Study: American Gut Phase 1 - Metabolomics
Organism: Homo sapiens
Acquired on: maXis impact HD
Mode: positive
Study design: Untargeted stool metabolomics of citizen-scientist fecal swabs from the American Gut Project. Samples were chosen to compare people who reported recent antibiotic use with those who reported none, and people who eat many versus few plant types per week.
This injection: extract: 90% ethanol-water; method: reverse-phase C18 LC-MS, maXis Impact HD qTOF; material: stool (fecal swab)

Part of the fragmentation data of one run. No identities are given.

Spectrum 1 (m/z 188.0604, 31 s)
mz,intensity
188.060,100
181.952,70
169.050,32
163.941,96
159.974,51
153.954,35
144.098,34
128.950,38
118.967,28
84.043,38

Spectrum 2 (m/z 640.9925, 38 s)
mz,intensity
604.032,54
574.741,52
542.008,80
456.005,59
446.948,100
386.894,52
332.024,52
262.114,74
246.920,87
126.057,100

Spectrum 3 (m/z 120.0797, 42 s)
mz,intensity
120.080,100
103.055,3
96.992,12
95.050,6
78.985,11

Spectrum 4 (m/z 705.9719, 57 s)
mz,intensity
689.803,10
646.001,8
645.010,22
644.019,100
634.088,8
622.151,7
618.449,8
603.535,7
456.927,8
84.960,10

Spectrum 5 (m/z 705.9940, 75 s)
mz,intensity
646.006,8
645.014,22
644.010,100
642.758,7
602.024,10
558.815,7
526.748,7
501.935,8
439.881,7
394.026,11

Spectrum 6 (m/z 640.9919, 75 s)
mz,intensity
603.027,32
602.033,100
579.964,45
552.876,31
506.088,35
500.005,29
469.501,27
414.003,48
396.904,24
342.863,24

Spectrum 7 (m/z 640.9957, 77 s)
mz,intensity
641.004,100
602.023,41
598.762,20
583.036,31
552.441,26
540.002,20
518.058,28
340.011,22
247.934,22
208.892,24

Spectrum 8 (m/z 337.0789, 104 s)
mz,intensity
332.942,9
331.218,12
300.879,9
292.089,14
291.074,100
286.089,8
261.020,9
221.074,23
177.050,20
159.037,9

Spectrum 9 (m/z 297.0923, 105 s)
mz,intensity
297.090,100
295.150,9
259.073,13
252.985,11
245.052,9
236.942,9
227.173,9
195.044,8
193.997,9
136.063,9

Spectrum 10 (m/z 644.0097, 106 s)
mz,intensity
644.009,100
641.513,5
641.469,4
640.996,12
602.019,4
573.959,3
412.933,3
294.130,3
275.154,3
274.943,3

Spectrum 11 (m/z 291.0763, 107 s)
mz,intensity
289.090,100
289.029,8
273.917,5
246.107,5
234.029,4
221.046,5
195.056,5
181.038,4
161.123,6
150.074,5

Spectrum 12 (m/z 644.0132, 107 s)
mz,intensity
644.014,100
642.012,6
641.510,5
641.005,16
602.065,3
602.016,7
520.767,3
459.843,3
403.018,3
191.984,2

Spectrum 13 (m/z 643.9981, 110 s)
mz,intensity
642.493,25
640.996,100
601.993,30
590.053,27
562.154,20
535.807,23
477.966,23
477.539,33
282.050,29
212.916,26

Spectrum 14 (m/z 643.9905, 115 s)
mz,intensity
641.241,18
641.004,100
602.010,18
582.007,16
484.268,29
465.267,16
420.124,22
347.103,23
267.062,18
201.179,16

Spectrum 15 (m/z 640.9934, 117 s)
mz,intensity
627.820,65
602.023,100
552.204,59
523.276,52
479.556,59
347.680,52
339.074,48
314.083,72
290.963,48
146.073,100

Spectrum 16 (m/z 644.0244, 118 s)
mz,intensity
641.300,25
640.999,100
602.015,58
399.056,22
333.915,22
310.931,22
309.987,29
210.865,26
165.042,22
125.991,21

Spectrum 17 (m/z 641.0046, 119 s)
mz,intensity
641.000,100
637.958,42
615.079,28
603.013,25
602.016,37
567.492,25
517.914,21
289.940,21
275.942,25
274.023,21

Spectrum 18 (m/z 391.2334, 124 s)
mz,intensity
391.233,100
358.142,9
352.954,13
348.008,8
309.708,14
309.123,9
257.032,10
235.054,10
144.101,9
122.052,8

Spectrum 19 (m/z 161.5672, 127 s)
mz,intensity
148.055,70
145.022,85
141.027,91
126.045,100
100.990,79

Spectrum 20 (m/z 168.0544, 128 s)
mz,intensity
168.053,100
148.058,13
139.098,4
139.051,10
135.050,8
126.043,16
125.134,4
116.966,5
113.035,4
84.956,5

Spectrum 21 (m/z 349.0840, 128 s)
mz,intensity
349.081,100
347.165,11
318.070,12
258.042,9
247.085,10
233.047,9
216.934,10
205.015,9
177.046,15
177.028,8

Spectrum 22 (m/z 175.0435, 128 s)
mz,intensity
175.043,100
155.049,20
150.885,4
147.038,6
146.041,20
137.026,5
133.924,4
133.034,23
126.044,8
123.982,5

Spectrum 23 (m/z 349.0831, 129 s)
mz,intensity
349.084,100
324.046,9
309.084,10
281.894,10
249.059,9
230.054,8
221.064,12
175.023,10
173.050,12
115.009,14

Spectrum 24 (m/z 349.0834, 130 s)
mz,intensity
349.082,100
309.005,15
292.038,10
291.074,11
287.097,11
227.194,11
221.070,23
215.063,10
161.008,9
89.061,10

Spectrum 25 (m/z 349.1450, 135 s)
mz,intensity
349.145,100
347.169,22
300.862,26
261.127,26
260.994,29
250.102,26
227.026,33
176.960,25
151.148,38
99.976,22

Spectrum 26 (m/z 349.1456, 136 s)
mz,intensity
349.148,100
340.370,40
330.001,33
296.940,38
274.971,92
272.039,36
248.143,33
243.977,35
173.126,43
140.034,48

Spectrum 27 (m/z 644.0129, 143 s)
mz,intensity
644.009,100
640.978,13
602.025,20
580.881,11
577.348,8
538.089,8
522.166,8
374.828,11
315.102,10
232.898,8

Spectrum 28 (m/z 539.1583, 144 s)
mz,intensity
529.089,40
520.783,44
498.466,39
420.229,100
414.984,39
410.882,38
376.220,53
327.202,39
253.037,51
141.089,57

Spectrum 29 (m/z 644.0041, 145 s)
mz,intensity
644.006,100
641.506,17
641.000,15
603.025,11
602.020,21
546.974,12
385.149,10
229.872,11
191.954,8
187.044,10

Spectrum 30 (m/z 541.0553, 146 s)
mz,intensity
513.045,3
498.117,4
273.030,7
272.036,14
271.032,100
270.996,5
261.187,4
177.968,4
157.012,4
156.011,51

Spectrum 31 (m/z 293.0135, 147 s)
mz,intensity
293.017,100
278.029,7
276.167,5
271.025,7
252.096,7
228.098,5
196.916,8
194.076,6
144.008,7

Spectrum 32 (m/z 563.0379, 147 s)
mz,intensity
344.230,4
311.023,12
295.009,4
294.014,11
293.013,100
291.094,3
286.849,3
273.026,6
223.022,3
156.008,5

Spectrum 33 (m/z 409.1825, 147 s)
mz,intensity
409.184,19
407.189,100
350.183,3
349.182,10

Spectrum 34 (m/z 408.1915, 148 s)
mz,intensity
408.192,100
350.183,9
349.183,54

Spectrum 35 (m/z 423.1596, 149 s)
mz,intensity
423.161,14
421.168,100
365.160,1
364.166,3
363.161,18
305.156,3

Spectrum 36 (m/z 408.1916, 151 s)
mz,intensity
408.192,100
351.182,2
350.186,6
349.183,48

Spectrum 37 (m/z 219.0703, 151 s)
mz,intensity
219.071,100
192.073,5
190.063,26
181.059,13
168.054,29
163.027,6
148.062,5
146.041,7
145.051,4
125.024,5

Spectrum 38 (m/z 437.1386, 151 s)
mz,intensity
437.138,100
435.212,7
392.906,4
379.183,3
379.130,19
277.071,4
211.151,4
203.055,6
163.029,5
159.031,4

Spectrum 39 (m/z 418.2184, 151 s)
mz,intensity
416.213,55
400.190,18
399.186,73
363.161,70
353.182,45
279.146,10
235.116,20
191.089,31
147.065,19
103.039,100

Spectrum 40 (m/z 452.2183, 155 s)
mz,intensity
452.218,100
394.215,9
393.209,53

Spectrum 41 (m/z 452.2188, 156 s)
mz,intensity
452.218,100
395.211,3
394.214,9
393.210,60

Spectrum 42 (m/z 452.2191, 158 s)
mz,intensity
452.218,100
394.214,8
393.211,56

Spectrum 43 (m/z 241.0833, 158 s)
mz,intensity
241.083,100
212.076,9
203.076,18
181.064,10
177.045,7
168.053,29
159.051,10
148.058,11
146.043,7
120.024,8

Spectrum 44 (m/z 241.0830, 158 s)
mz,intensity
241.084,100
212.081,8
183.078,11
181.061,5
173.030,5
168.056,12
161.065,10
146.037,6
137.038,5
126.043,6

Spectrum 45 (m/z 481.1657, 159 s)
mz,intensity
481.166,100
479.250,7
423.151,7
410.479,5
335.169,3
294.767,4
291.113,4
251.078,5
182.036,3
123.883,4

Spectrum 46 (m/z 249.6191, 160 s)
mz,intensity
233.072,65
227.101,97
207.051,23
205.091,64
198.056,13
189.041,11
183.078,100
163.028,19
161.063,31
147.028,14

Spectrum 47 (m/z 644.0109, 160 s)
mz,intensity
644.007,100
641.498,13
641.015,22
602.022,16
430.491,10
347.035,12
304.910,10
287.947,12
91.056,10
87.044,11

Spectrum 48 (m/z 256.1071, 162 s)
mz,intensity
256.107,100
251.086,7
227.102,11
207.054,8
205.091,22
183.075,14
181.061,7
174.072,20
161.067,16
146.043,7

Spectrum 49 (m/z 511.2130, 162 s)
mz,intensity
511.216,14
509.220,100
452.220,4
451.214,13
393.207,3

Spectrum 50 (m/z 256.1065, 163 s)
mz,intensity
256.107,100
251.076,15
227.112,12
225.085,7
207.056,14
205.091,28
183.078,11
181.060,13
139.058,11
139.026,6

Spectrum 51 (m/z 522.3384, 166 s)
mz,intensity
522.338,4
520.333,85
505.310,4
504.310,21
503.306,100
221.136,5
177.113,18
134.089,4
133.086,46
89.059,46

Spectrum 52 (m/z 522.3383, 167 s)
mz,intensity
522.339,5
520.333,85
505.311,4
504.309,20
503.306,100
459.279,4
221.137,7
177.112,17
133.085,39
89.059,38

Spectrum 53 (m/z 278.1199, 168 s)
mz,intensity
278.121,100
247.102,9
227.108,10
205.088,19
203.075,8
196.088,7
183.078,20
177.043,7
174.071,7
168.055,16

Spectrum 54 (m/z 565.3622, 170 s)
mz,intensity
565.362,42
549.341,6
548.335,26
547.332,100
221.137,6
177.112,23
134.090,4
133.085,54
89.059,57
87.045,4

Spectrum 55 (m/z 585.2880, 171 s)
mz,intensity
585.291,19
583.294,100
527.288,1
526.293,4
525.286,16

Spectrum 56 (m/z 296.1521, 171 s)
mz,intensity
296.153,100
294.147,23
287.080,5
254.036,5
242.113,5
219.079,4
198.080,5
135.868,5
120.051,4
89.060,5

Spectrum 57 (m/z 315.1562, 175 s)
mz,intensity
315.156,100
293.145,14
277.092,6
251.081,6
233.070,6
218.099,5
207.053,5
166.088,4
133.085,5
89.060,10

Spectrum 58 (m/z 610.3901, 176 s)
mz,intensity
610.391,8
608.384,100
592.361,12
591.358,46
309.191,2
265.164,3
221.137,2
177.112,12
133.085,26
89.060,22

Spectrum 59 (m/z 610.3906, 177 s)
mz,intensity
610.392,7
608.385,100
592.361,14
591.358,41
221.135,4
177.112,13
133.086,33
103.039,2
89.059,23
87.044,4

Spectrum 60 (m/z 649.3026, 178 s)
mz,intensity
649.303,100
437.057,3
399.158,2
381.138,2
323.112,3
263.092,3
196.069,2
182.079,2
177.107,3
133.086,3

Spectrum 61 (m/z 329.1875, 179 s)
mz,intensity
283.177,29
277.089,37
203.074,22
188.103,69
177.112,48
175.094,44
166.090,66
144.075,57
133.085,70
89.060,100

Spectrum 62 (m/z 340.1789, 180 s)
mz,intensity
340.179,100
338.675,1
338.171,2
316.168,1
196.077,1
172.969,2
167.097,1
165.048,1
144.079,1
90.065,2

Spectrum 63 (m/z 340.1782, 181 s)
mz,intensity
340.178,100
333.836,2
221.135,2
177.111,2
167.956,3
166.081,2
159.083,2
148.082,2
103.039,2
89.058,6

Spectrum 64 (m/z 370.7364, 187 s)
mz,intensity
369.181,71
362.222,15
232.134,14
221.141,32
177.112,90
166.086,17
155.098,29
144.077,30
133.086,92
89.060,100

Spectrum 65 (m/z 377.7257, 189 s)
mz,intensity
376.170,27
362.228,11
243.158,11
221.138,35
217.105,10
199.128,16
177.111,100
133.087,58
103.037,34
89.060,42

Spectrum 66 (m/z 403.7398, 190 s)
mz,intensity
395.228,62
254.139,31
232.132,43
221.143,32
188.103,75
177.112,56
166.091,58
144.079,38
133.086,100
89.059,87

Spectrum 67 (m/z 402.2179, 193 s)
mz,intensity
395.228,24
254.146,25
217.102,22
177.120,43
166.087,23
147.066,23
133.086,100
115.961,26
103.037,74
89.059,100

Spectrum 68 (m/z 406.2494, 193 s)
mz,intensity
221.140,25
199.124,18
177.111,58
155.101,30
146.092,14
133.085,68
131.070,10
124.079,18
89.060,100
87.043,10

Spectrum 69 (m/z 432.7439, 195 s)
mz,intensity
424.236,64
421.761,63
254.139,53
221.139,76
217.103,48
195.097,46
188.105,74
166.089,55
133.085,100
103.039,89

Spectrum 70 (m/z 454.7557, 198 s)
mz,intensity
401.466,32
276.161,38
261.134,41
254.142,34
232.132,61
210.117,46
177.112,39
133.084,100
103.038,66
89.059,72

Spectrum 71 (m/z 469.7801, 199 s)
mz,intensity
461.768,22
461.267,60
458.789,24
276.158,27
232.131,33
210.114,45
188.103,40
177.111,52
133.085,93
89.059,100

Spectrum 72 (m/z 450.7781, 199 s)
mz,intensity
440.265,15
199.125,17
188.103,14
177.109,48
133.085,100
124.083,13
103.038,18
89.058,54
87.044,33
80.052,15

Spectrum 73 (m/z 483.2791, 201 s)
mz,intensity
243.150,29
221.136,33
210.118,28
188.104,43
177.111,90
175.098,32
166.092,36
144.076,34
133.085,100
89.061,64

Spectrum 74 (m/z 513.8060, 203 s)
mz,intensity
513.799,86
505.793,47
505.298,90
494.298,40
232.131,65
210.119,52
188.102,88
177.114,45
133.087,64
89.059,100

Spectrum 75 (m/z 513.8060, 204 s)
mz,intensity
513.804,32
505.785,43
505.292,100
502.810,47
254.144,35
210.117,39
188.104,69
177.114,67
133.087,79
89.059,76

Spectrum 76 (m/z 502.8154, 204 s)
mz,intensity
501.260,59
254.142,30
243.147,27
232.122,25
221.139,25
210.114,34
188.103,23
177.105,35
133.086,91
89.058,100

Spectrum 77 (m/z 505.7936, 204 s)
mz,intensity
254.140,19
221.137,14
210.121,20
199.123,25
188.102,23
177.114,38
144.075,17
133.085,100
89.061,84
87.042,22

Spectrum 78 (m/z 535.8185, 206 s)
mz,intensity
535.823,79
527.809,49
527.306,64
525.326,55
524.828,73
210.120,48
188.102,48
177.112,45
133.084,100
89.060,68

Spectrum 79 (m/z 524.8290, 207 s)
mz,intensity
523.273,60
283.188,16
276.167,16
221.136,44
188.102,21
177.111,68
155.097,16
133.084,95
102.069,16
89.059,100

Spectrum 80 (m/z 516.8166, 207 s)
mz,intensity
485.944,11
283.126,10
243.154,19
221.137,33
177.115,55
133.083,33
104.039,10
102.068,36
89.059,100
80.055,19

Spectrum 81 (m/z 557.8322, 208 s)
mz,intensity
557.838,64
549.826,20
549.321,45
547.354,18
254.143,29
232.138,18
221.136,24
177.110,74
133.082,78
89.059,100

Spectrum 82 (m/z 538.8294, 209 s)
mz,intensity
232.126,15
221.138,17
199.126,42
177.115,37
155.102,21
146.091,14
133.085,75
124.080,36
89.059,100
87.046,15

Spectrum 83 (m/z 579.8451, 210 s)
mz,intensity
579.842,100
577.373,22
571.834,28
571.333,54
571.294,15
568.854,24
210.113,17
177.112,45
133.085,66
89.059,43

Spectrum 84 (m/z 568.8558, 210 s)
mz,intensity
568.855,17
567.303,100
560.344,13
397.248,13
283.176,21
199.129,14
188.098,21
177.114,36
133.087,74
89.059,24

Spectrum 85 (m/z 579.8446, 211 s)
mz,intensity
579.847,100
577.371,24
571.831,13
571.332,39
569.357,18
232.128,18
210.116,20
177.111,48
133.086,75
89.060,57

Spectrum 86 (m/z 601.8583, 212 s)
mz,intensity
601.855,100
599.885,20
599.389,22
593.845,19
593.341,27
591.372,16
590.873,16
276.153,16
133.085,77
89.059,20

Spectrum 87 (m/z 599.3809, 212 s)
mz,intensity
599.386,45
597.789,25
593.855,37
593.353,66
591.383,21
590.870,31
229.099,18
133.087,100
131.068,21
89.059,90

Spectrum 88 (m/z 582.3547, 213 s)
mz,intensity
579.840,17
265.162,18
243.152,63
232.127,14
221.134,34
199.126,26
177.111,47
134.087,14
133.087,100
89.059,90

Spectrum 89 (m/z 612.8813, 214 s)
mz,intensity
611.336,100
594.347,20
593.331,60
469.254,24
468.248,82
344.175,28
180.102,20
177.114,27
133.084,45
89.061,62

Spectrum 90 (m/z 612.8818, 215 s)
mz,intensity
611.334,100
595.344,22
594.338,41
593.341,54
469.259,32
468.251,93
344.171,51
221.141,29
177.110,23
89.058,40

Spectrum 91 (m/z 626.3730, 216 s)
mz,intensity
624.034,32
623.853,7
623.032,100
541.010,10
478.995,5
246.919,4
221.141,4
177.111,7
133.085,11
89.059,8

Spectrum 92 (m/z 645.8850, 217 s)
mz,intensity
645.882,100
644.005,36
643.917,50
637.873,28
635.392,26
634.897,47
177.109,37
144.079,46
133.086,76
89.059,48

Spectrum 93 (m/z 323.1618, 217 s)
mz,intensity
321.236,100
313.202,72
283.940,57
273.018,57
253.977,57
239.090,57
233.075,60
195.110,88
125.095,65
83.085,78

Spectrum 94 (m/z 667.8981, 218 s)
mz,intensity
667.893,100
665.432,20
659.873,34
659.385,31
656.913,30
622.028,28
333.173,18
177.109,44
133.084,71
89.062,26

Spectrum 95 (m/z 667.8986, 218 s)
mz,intensity
667.900,100
665.932,17
665.411,21
659.385,25
656.902,19
623.039,18
622.021,24
221.140,27
177.113,30
133.087,28

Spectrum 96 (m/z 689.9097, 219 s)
mz,intensity
689.918,100
687.440,38
687.378,20
616.271,19
581.051,27
269.196,20
221.138,28
133.081,22
124.081,19
87.044,19

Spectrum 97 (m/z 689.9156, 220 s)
mz,intensity
689.907,100
687.948,35
687.434,53
681.401,51
679.419,51
221.138,36
177.111,84
144.078,32
133.084,60
89.058,70

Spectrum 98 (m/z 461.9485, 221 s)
mz,intensity
177.112,31
155.098,17
146.095,20
144.074,13
133.086,22
131.072,16
124.080,11
102.069,34
89.060,100
87.046,11

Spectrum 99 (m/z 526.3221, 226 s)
mz,intensity
523.305,14
243.154,15
221.141,25
210.117,15
188.103,14
177.111,48
144.078,29
133.085,100
124.079,19
89.061,27

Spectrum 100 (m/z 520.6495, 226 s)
mz,intensity
221.134,17
199.123,12
177.111,51
168.105,13
155.100,38
144.077,13
133.086,100
124.080,29
89.059,42
80.055,23

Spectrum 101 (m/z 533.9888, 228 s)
mz,intensity
471.238,15
331.205,14
221.141,36
190.118,22
188.097,21
177.113,68
166.092,20
155.099,28
133.087,100
89.061,49

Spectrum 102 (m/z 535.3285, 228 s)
mz,intensity
533.254,20
221.136,47
199.122,34
177.112,52
155.099,24
133.086,100
124.080,20
102.068,46
89.060,82
87.046,21

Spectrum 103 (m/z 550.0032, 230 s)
mz,intensity
325.195,17
221.141,21
199.129,19
177.113,30
168.107,15
155.098,35
133.084,100
124.080,25
103.035,19
89.059,49

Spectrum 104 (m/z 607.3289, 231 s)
mz,intensity
607.328,100
585.672,7
560.611,6
520.694,7
516.169,7
303.132,8
168.111,8
155.096,7
133.080,7
89.058,12

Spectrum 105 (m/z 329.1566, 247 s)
mz,intensity
329.159,100
327.224,8
306.129,9
305.082,8
278.058,9
269.114,8
169.123,10
132.058,8
89.070,8
81.064,8

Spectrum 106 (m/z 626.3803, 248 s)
mz,intensity
624.037,29
623.032,100
622.029,11
541.006,15
413.979,3
393.973,3
290.923,3
269.932,3
247.938,3
245.937,4

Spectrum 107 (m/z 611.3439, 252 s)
mz,intensity
611.351,64
378.236,12
358.804,13
337.168,10
294.185,27
293.187,100
275.176,29
168.102,73
150.088,12
122.097,10

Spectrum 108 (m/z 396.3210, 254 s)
mz,intensity
394.309,100
341.110,64
235.143,62
207.106,89
206.187,89
184.952,64
161.095,78
117.091,76
109.103,60
98.093,73

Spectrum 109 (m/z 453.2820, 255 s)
mz,intensity
453.281,100
417.247,10
371.842,10
318.186,11
235.093,11
232.107,9
198.993,9
153.002,9
145.099,16
130.064,9

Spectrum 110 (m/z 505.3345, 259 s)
mz,intensity
505.335,100
498.983,8
469.302,6
423.255,6
321.222,6
275.159,6
163.078,7
133.102,6
133.084,7
89.058,8

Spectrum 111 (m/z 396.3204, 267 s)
mz,intensity
394.310,69
384.923,57
335.114,69
296.131,60
236.128,64
225.179,83
221.172,100
172.952,79
161.094,60
113.132,88

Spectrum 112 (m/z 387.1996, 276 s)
mz,intensity
387.198,100
385.187,6
385.133,5
368.231,7
341.189,5
247.030,5
240.073,5
214.134,6
213.087,7
202.138,5

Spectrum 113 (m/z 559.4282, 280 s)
mz,intensity
542.399,32
542.335,23
541.398,100
479.366,25
401.148,19
270.846,33
263.149,19
229.110,21
199.157,23
175.130,47

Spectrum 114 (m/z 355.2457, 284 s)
mz,intensity
355.243,100
353.168,6
318.250,7
292.024,9
291.110,7
287.127,6
175.157,6
149.094,7
120.082,7
118.977,7

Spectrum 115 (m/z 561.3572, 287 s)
mz,intensity
561.360,100
546.968,9
546.291,11
485.237,12
476.010,10
465.549,13
400.247,14
337.048,9
328.048,11
273.788,9

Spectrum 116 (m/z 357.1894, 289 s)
mz,intensity
357.188,100
339.230,7
326.657,9
263.134,7
212.873,6
211.057,6
196.122,6
151.147,6
146.110,7
95.084,7

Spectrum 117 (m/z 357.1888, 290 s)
mz,intensity
357.191,100
355.249,11
355.044,9
281.912,9
237.226,10
232.183,8
163.074,8
145.096,8
131.022,9
79.056,8

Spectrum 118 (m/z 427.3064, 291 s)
mz,intensity
409.279,17
274.897,3
221.142,3
215.000,4
213.070,3
172.141,9
171.137,100
165.071,4
132.064,5
89.059,6
